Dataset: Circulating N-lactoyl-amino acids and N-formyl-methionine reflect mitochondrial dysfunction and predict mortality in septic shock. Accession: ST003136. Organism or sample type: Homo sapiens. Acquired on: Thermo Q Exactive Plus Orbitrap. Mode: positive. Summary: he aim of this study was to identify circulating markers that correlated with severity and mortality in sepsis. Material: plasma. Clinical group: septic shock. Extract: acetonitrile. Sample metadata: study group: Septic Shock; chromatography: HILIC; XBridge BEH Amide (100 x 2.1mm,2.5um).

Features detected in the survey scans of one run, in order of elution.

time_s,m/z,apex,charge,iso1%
316,119.082,5.8e4,-,-
316,206.072,5.7e4,-,-
316,113.071,5.0e4,-,-
316,128.045,4.1e4,-,-
316,111.092,3.6e4,-,-
316,193.095,3.4e4,-,-
317,308.141,1.0e6,-,-
317,191.018,8.2e5,-,-
317,205.118,5.5e5,-,-
317,245.150,4.9e5,1,12
317,147.113,4.3e5,-,-
317,147.076,4.2e5,-,-
317,215.139,4.2e5,-,-
317,245.161,4.0e5,-,-
317,402.054,3.7e5,-,-
317,334.139,3.4e5,-,-
317,337.064,3.3e5,-,-
317,160.097,2.8e5,-,-
317,156.077,2.8e5,-,-
317,385.121,2.4e5,-,-
317,249.085,1.9e5,-,-
317,213.123,1.8e5,-,-
317,227.103,1.3e5,-,-
317,110.071,1.2e5,-,-
317,187.108,1.1e5,-,-
317,141.041,1.1e5,-,-
317,224.095,1.0e5,-,-
317,139.098,9.7e4,-,-
317,192.102,7.5e4,-,-
317,188.071,6.6e4,-,-
317,227.139,6.0e4,-,-
317,186.087,5.7e4,-,-
317,145.061,5.7e4,-,-
317,176.092,4.7e4,-,-
317,175.984,4.5e4,-,-
317,242.158,4.0e4,-,-
317,279.159,3.5e4,-,-
317,172.153,3.2e4,-,-
318,114.091,9.6e5,1,7
318,134.081,5.9e5,-,-
318,230.186,5.7e5,1,13
318,267.109,5.0e5,-,-
318,88.076,4.2e5,-,-
318,346.222,3.2e5,-,-
318,170.092,2.5e5,-,-
318,307.026,2.5e5,-,-
318,388.074,1.9e5,-,-
318,432.064,1.3e5,-,-
318,267.120,1.2e5,-,-
318,194.102,1.2e5,-,-
318,252.143,1.1e5,-,-
318,226.155,1.0e5,-,-
318,218.059,9.0e4,-,-
318,168.113,5.6e4,-,-
318,172.097,5.1e4,-,-
318,130.159,4.6e4,-,-
318,101.035,3.6e4,-,-
318,127.087,3.5e4,-,-
319,233.063,9.3e5,-,-
319,161.092,9.1e5,-,-
319,212.999,6.1e5,-,-
319,344.207,3.6e5,-,-
319,381.028,3.3e5,-,-
319,202.069,3.0e5,-,-
319,75.055,2.5e5,-,-
319,553.247,2.4e5,-,-
319,261.102,1.1e5,-,-
319,266.075,9.4e4,-,-
319,332.102,6.6e4,-,-
319,243.134,5.6e4,-,-
319,175.144,4.7e4,-,-
321,160.108,1.1e6,1,6
321,119.073,6.3e5,-,-
321,117.066,5.7e5,1,8
321,93.065,3.5e5,-,-
321,159.077,1.9e5,-,-
321,131.082,1.8e5,-,-
321,279.048,1.6e5,-,-
321,187.144,8.5e4,-,-
321,104.992,7.1e4,-,-
321,173.075,3.7e4,-,-
322,166.086,1.1e6,-,-
322,569.220,6.8e5,-,-
322,143.082,4.1e5,-,-
322,375.098,1.9e5,-,-
322,227.045,1.4e5,-,-
322,224.043,1.3e5,-,-
322,304.061,6.7e4,-,-
323,137.943,7.1e5,-,-
323,230.175,4.6e5,-,-
323,78.956,1.9e5,-,-
323,476.744,1.7e5,-,-
324,699.082,4.4e5,-,-
324,378.785,1.4e5,-,-
324,645.132,8.5e4,-,-
325,753.033,1.1e6,-,-
325,156.042,8.7e5,-,-
325,256.982,6.4e5,-,-
325,166.951,4.2e5,-,-
325,244.947,3.1e5,-,-
325,263.002,3.1e5,-,-
326,136.993,5.8e5,-,-
326,416.895,3.0e5,-,-
326,336.853,2.6e5,-,-
326,416.855,2.6e5,-,-
326,670.717,2.4e5,-,-
326,169.961,2.1e5,-,-
326,756.679,1.7e5,-,-
326,454.832,1.7e5,-,-
326,614.808,1.5e5,-,-
326,534.785,1.5e5,-,-
326,136.916,1.4e5,-,-
326,634.760,1.2e5,-,-
326,572.741,1.2e5,-,-
326,476.762,1.1e5,-,-
328,374.809,1.1e6,-,-
328,414.897,1.0e6,-,-
328,472.785,9.9e5,-,-
328,630.782,9.1e5,1,12
328,318.879,8.7e5,-,-
328,584.814,8.3e5,-,-
328,960.691,7.6e5,1,24
328,806.984,7.3e5,-,-
328,276.850,6.7e5,-,-
328,570.762,5.4e5,-,-
328,716.747,5.4e5,1,63
328,804.671,5.1e5,-,-
328,474.783,5.1e5,-,-
328,608.717,5.1e5,-,-
328,220.901,5.1e5,-,-
328,428.795,5.0e5,-,-
328,668.736,4.9e5,1,43
328,294.880,4.6e5,-,-
328,432.851,4.4e5,-,-
328,121.923,4.2e5,-,-
328,766.713,4.2e5,1,43
328,376.806,4.2e5,-,-
328,586.812,4.1e5,-,-
328,706.695,4.0e5,-,-
328,687.725,3.9e5,-,-
328,922.755,3.4e5,-,-
328,806.668,3.4e5,-,-
328,786.699,3.3e5,-,-
328,785.701,3.1e5,-,-
328,632.759,3.0e5,-,-
328,390.858,2.9e5,-,-
328,572.760,2.9e5,-,-
328,688.721,2.9e5,-,-
328,588.750,2.6e5,-,-
328,356.855,2.6e5,-,-
328,902.648,2.4e5,1,73
328,610.717,2.3e5,-,-
328,637.739,2.2e5,-,-
328,514.871,2.1e5,-,-
328,526.772,2.1e5,-,-
328,735.716,2.0e5,-,-
328,83.222,1.9e5,-,-
328,612.809,1.8e5,-,-
328,315.879,1.5e5,-,-
328,717.248,1.5e5,-,-
328,534.824,1.4e5,-,-
328,232.073,1.3e5,-,-
328,123.920,1.2e5,-,-
328,758.670,1.0e5,-,-
329,434.867,1.2e6,-,-
329,630.822,1.2e6,1,13
329,822.779,1.2e6,1,20
329,122.925,9.6e5,-,-
329,194.905,6.8e5,-,-
329,112.896,6.6e5,-,-
329,388.860,5.9e5,-,-
329,920.756,5.8e5,-,-
329,77.927,5.5e5,-,-
329,376.825,5.4e5,-,-
329,715.748,5.1e5,-,-
329,532.806,4.9e5,-,-
329,736.713,4.5e5,1,49
329,728.802,4.0e5,-,-
329,834.691,3.8e5,1,66
329,617.772,3.7e5,-,-
329,670.757,3.6e5,-,-
329,618.769,3.3e5,-,-
329,638.737,3.3e5,-,-
329,138.933,3.2e5,-,-
329,320.876,3.2e5,-,-
329,474.802,3.1e5,-,-
329,708.694,2.9e5,-,-
329,686.728,2.8e5,-,-
329,308.849,2.5e5,-,-
329,696.778,2.5e5,1,65
329,624.749,2.5e5,-,-
329,79.990,2.4e5,-,-
329,534.805,2.4e5,-,-
329,236.903,2.4e5,-,-
329,514.832,2.3e5,-,-
329,866.689,2.3e5,-,-
329,434.829,2.2e5,-,-
329,650.785,2.0e5,-,-
329,114.893,2.0e5,-,-
329,589.748,2.0e5,-,-
